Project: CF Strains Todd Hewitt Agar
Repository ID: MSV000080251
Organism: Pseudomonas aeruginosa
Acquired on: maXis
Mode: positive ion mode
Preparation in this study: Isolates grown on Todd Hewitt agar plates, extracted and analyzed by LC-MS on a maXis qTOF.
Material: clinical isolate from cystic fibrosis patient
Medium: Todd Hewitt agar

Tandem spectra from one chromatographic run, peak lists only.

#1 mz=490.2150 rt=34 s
203.101 ... 100
189.084 ... 34
130.051 ... 29
217.081 ... 24
274.133 ... 17
203.136 ... 14
336.167 ... 14
183.111 ... 14
171.077 ... 13
227.066 ... 13
141.100 ... 13
312.075 ... 13
86.098 ... 13
116.072 ... 11
244.130 ... 11
205.118 ... 10
129.098 ... 10
137.066 ... 10

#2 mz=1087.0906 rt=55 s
922.010 ... 100
923.007 ... 34
166.087 ... 32
120.082 ... 10
924.023 ... 7
684.120 ... 6
151.900 ... 6
815.253 ... 6
516.241 ... 6
451.253 ... 6
369.175 ... 6
910.596 ... 6
365.111 ... 5
922.162 ... 5
411.230 ... 5
272.159 ... 5
923.115 ... 4
922.659 ... 4

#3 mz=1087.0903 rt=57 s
922.008 ... 100
166.087 ... 36
923.012 ... 31
922.108 ... 12
924.012 ... 10
209.090 ... 9
267.106 ... 7
339.962 ... 7
147.114 ... 6
188.064 ... 6
922.537 ... 6
132.051 ... 6
366.103 ... 6
120.083 ... 6
414.272 ... 5

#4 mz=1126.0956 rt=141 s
205.097 ... 100
188.071 ... 48
726.537 ... 23
922.007 ... 22
206.098 ... 15
203.050 ... 14
636.177 ... 11
923.015 ... 11
466.225 ... 10
838.818 ... 10
407.673 ... 10
863.758 ... 10
170.061 ... 9
735.265 ... 9
283.259 ... 9
203.138 ... 9
546.236 ... 9
433.191 ... 8

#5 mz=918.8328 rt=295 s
383.223 ... 100
685.433 ... 82
472.293 ... 73
471.293 ... 70
654.214 ... 70
646.589 ... 69
185.132 ... 59
204.041 ... 57
904.154 ... 56
186.163 ... 55
219.071 ... 55
764.233 ... 55
261.132 ... 55
300.191 ... 55
374.258 ... 55
798.519 ... 55
204.135 ... 54
865.705 ... 54

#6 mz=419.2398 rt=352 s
419.238 ... 100
110.032 ... 15
327.157 ... 14
230.983 ... 13
343.169 ... 13
128.088 ... 12
252.076 ... 12
145.067 ... 12
246.096 ... 12
91.053 ... 11
132.103 ... 11
140.942 ... 11
238.110 ... 11
242.046 ... 11
141.016 ... 11
184.955 ... 11
306.133 ... 11
334.369 ... 11

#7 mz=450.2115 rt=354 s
276.158 ... 100
175.063 ... 28
277.161 ... 21
133.065 ... 15
140.066 ... 8
189.077 ... 8
334.170 ... 7
134.056 ... 6
228.973 ... 5
79.990 ... 5
450.217 ... 5
172.953 ... 5
107.085 ... 5
147.078 ... 5
188.067 ... 5
287.151 ... 5
235.138 ... 5
388.971 ... 5

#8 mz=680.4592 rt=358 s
680.468 ... 100
176.057 ... 61
325.293 ... 52
346.011 ... 52
368.210 ... 52
132.117 ... 48
230.111 ... 48
360.280 ... 47
144.986 ... 45
481.223 ... 45
511.096 ... 45
151.014 ... 44
175.027 ... 42
159.073 ... 40
494.965 ... 40
361.054 ... 40
265.160 ... 39
459.155 ... 38

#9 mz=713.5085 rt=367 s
299.305 ... 100
300.310 ... 23
282.281 ... 13
283.281 ... 12
437.196 ... 4
438.195 ... 3

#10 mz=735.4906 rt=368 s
437.194 ... 100
438.196 ... 29
439.193 ... 10
606.105 ... 7
535.137 ... 7
522.170 ... 6
483.716 ... 6
398.374 ... 6
454.993 ... 6
693.035 ... 6
531.740 ... 6
611.245 ... 6
249.115 ... 6
405.008 ... 6
719.843 ... 6
151.009 ... 6
365.217 ... 6
460.911 ... 6

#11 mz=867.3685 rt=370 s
453.167 ... 100
454.171 ... 24
455.165 ... 13
437.185 ... 3

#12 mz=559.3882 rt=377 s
272.199 ... 100
288.196 ... 77
273.203 ... 22
289.197 ... 22
270.184 ... 13
285.191 ... 6
128.068 ... 5
185.053 ... 4
294.190 ... 4
300.897 ... 4
167.064 ... 4
365.047 ... 4
289.233 ... 4
271.185 ... 4
288.242 ... 4
367.135 ... 4
176.186 ... 4
260.824 ... 4
